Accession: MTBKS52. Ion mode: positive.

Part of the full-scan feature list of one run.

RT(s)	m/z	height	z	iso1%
1026	401.938	3.9e1	-	-
1026	530.839	3.0e1	-	-
1026	800.748	2.1e1	-	-
1026	102.124	1.6e1	-	-
1027	512.511	6.3e1	-	-
1027	714.655	5.3e1	-	-
1027	570.467	4.4e1	-	-
1027	542.559	4.4e1	-	-
1027	870.751	3.0e1	-	-
1027	149.930	2.4e1	-	-
1027	649.637	7.3e1	-	-
1027	734.748	5.9e1	-	-
1027	532.478	5.9e1	-	-
1027	466.428	3.1e1	-	-
1027	503.419	2.7e1	-	-
1028	586.517	6.2e1	-	-
1028	539.525	6.1e1	-	-
1028	498.899	6.1e1	-	-
1028	673.618	5.5e1	-	-
1028	506.464	5.0e1	-	-
1028	518.465	4.8e1	-	-
1028	584.604	4.7e1	-	-
1028	355.276	3.9e1	-	-
1028	527.533	3.9e1	-	-
1028	724.663	3.2e1	-	-
1028	575.400	3.2e1	-	-
1028	516.451	2.9e1	-	-
1028	491.419	2.4e1	-	-
1028	702.667	7.2e1	-	-
1028	668.602	6.4e1	-	-
1028	597.596	6.3e1	-	-
1028	718.703	6.0e1	-	-
1028	673.630	5.4e1	-	-
1028	716.691	5.2e1	1	66
1028	556.563	5.1e1	-	-
1028	694.709	5.1e1	-	-
1028	683.614	4.8e1	-	-
1028	514.522	3.9e1	-	-
1028	197.971	1.8e1	-	-
1029	600.536	7.2e1	-	-
1029	643.588	6.4e1	-	-
1029	469.925	5.3e1	-	-
1029	710.650	5.1e1	-	-
1029	669.600	5.1e1	-	-
1029	653.666	4.0e1	-	-
1029	802.788	3.6e1	-	-
1029	530.822	2.3e1	-	-
1029	357.257	2.1e1	-	-
1029	555.433	1.8e1	-	-
1029	663.645	6.3e1	-	-
1029	511.488	4.3e1	-	-
1029	492.447	4.0e1	-	-
1029	838.822	3.9e1	-	-
1029	545.480	3.3e1	-	-
1029	505.439	2.8e1	-	-
1029	103.957	2.4e1	-	-
1029	419.312	1.8e1	-	-
1030	634.867	6.4e1	-	-
1030	589.530	6.4e1	-	-
1030	677.651	6.0e1	-	-
1030	698.636	5.8e1	-	-
1030	587.524	5.1e1	-	-
1030	597.489	2.8e1	-	-
1030	483.466	2.3e1	-	-
1030	414.275	2.2e1	-	-
1030	774.776	2.1e1	-	-
1030	784.739	2.1e1	-	-
1030	570.581	6.3e1	-	-
1030	702.850	5.8e1	-	-
1030	675.647	5.3e1	-	-
1030	441.302	4.1e1	-	-
1030	527.403	2.1e1	-	-
1031	701.407	6.5e1	1	48
1031	523.496	5.1e1	-	-
1031	728.689	4.1e1	-	-
1031	685.638	3.7e1	-	-
1031	688.447	3.6e1	-	-
1031	738.680	3.4e1	-	-
1031	778.526	3.2e1	-	-
1031	786.780	1.9e1	-	-
1031	736.534	7.1e1	1	72
1031	537.503	6.0e1	-	-
1031	766.535	5.9e1	-	-
1031	558.488	4.8e1	-	-
1031	393.300	3.7e1	-	-
1031	938.756	2.4e1	-	-
1032	643.577	6.3e1	-	-
1032	681.467	4.5e1	-	-
1032	712.651	4.4e1	1	69
1032	527.523	4.1e1	-	-
1032	478.429	3.1e1	-	-
1032	774.549	2.7e1	-	-
1032	462.849	1.7e1	-	-
1032	753.417	7.3e1	-	-
1032	748.515	5.9e1	-	-
1032	731.481	5.6e1	-	-
1032	482.460	3.9e1	-	-
1032	516.432	3.0e1	-	-
1032	729.707	2.8e1	-	-
1032	723.534	2.5e1	-	-
